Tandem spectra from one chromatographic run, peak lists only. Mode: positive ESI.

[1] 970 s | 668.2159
n,mz,abundance
1,586.332,100
2,587.317,85
3,588.291,24
4,589.391,4
5,590.510,3
6,530.184,3

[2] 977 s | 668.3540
n,mz,abundance
1,587.390,100
2,586.326,25
3,588.311,21
4,587.866,14
5,624.053,11
6,586.518,10
7,375.117,10
8,586.031,9
9,588.505,8
10,585.148,8
11,565.334,7
12,242.955,7
13,267.928,6
14,270.959,6
15,525.209,6
16,649.560,6
17,531.303,5
18,447.084,5

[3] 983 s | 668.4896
n,mz,abundance
1,270.865,100
2,586.116,63
3,597.151,45
4,622.303,30
5,214.959,29
6,503.084,22
7,586.466,21
8,597.340,21
9,588.398,20
10,373.178,18
11,271.102,17
12,488.178,17
13,418.865,16
14,652.272,15
15,589.329,6
16,557.142,5
17,624.386,3

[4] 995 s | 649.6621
n,mz,abundance
1,519.169,100
2,520.215,79
3,507.260,37
4,632.514,24
5,631.491,24
6,630.084,19
7,392.991,17
8,432.990,13
9,508.188,13
10,305.053,8
11,493.099,8
12,489.147,8
13,504.241,7
14,603.147,7
15,406.009,7
16,391.022,7
17,493.244,7
18,506.239,7

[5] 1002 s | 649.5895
n,mz,abundance
1,519.299,100
2,520.242,73
3,277.084,59
4,475.111,56
5,505.119,46
6,507.271,44
7,605.117,44
8,477.050,41
9,307.091,32
10,393.049,28
11,347.084,26
12,532.334,26
13,337.069,25
14,612.397,25
15,567.240,24
16,528.074,23
17,631.313,22
18,491.329,18

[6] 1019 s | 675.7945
n,mz,abundance
1,593.288,100
2,594.272,38
3,587.386,36
4,595.279,34
5,657.362,33
6,658.546,33
7,546.322,33
8,547.274,12
9,594.406,12
10,334.964,11
11,505.221,11
12,545.285,9
13,336.096,9
14,392.057,8
15,463.021,8
16,659.422,8
17,535.238,8
18,617.261,7

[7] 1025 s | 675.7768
n,mz,abundance
1,594.332,100
2,657.437,98
3,593.308,93
4,391.032,77
5,546.361,74
6,659.425,69
7,341.099,66
8,587.304,54
9,595.252,47
10,535.295,43
11,505.189,40
12,658.503,33
13,557.273,28
14,545.256,28
15,588.281,28
16,586.334,26
17,439.116,22
18,576.303,22

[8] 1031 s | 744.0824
n,mz,abundance
1,463.090,100
2,603.386,27
3,464.036,19
4,727.594,16
5,517.199,12
6,726.504,11
7,727.303,10
8,603.818,9
9,604.515,8
10,697.314,7
11,604.278,6
12,462.148,6
13,311.053,5
14,355.050,5
15,707.400,5
16,281.022,5
17,487.242,4
18,614.402,4

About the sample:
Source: Fungi
Instrument: amaZon X
Preparation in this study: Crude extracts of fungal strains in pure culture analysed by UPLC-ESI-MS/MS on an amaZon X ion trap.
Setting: root endosphere isolate
Material: crude extract of pure fungal culture
Method: UPLC-ESI-MS/MS, amaZon X
Data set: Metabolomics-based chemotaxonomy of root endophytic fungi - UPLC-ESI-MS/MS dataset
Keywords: Endophytes, Fungi
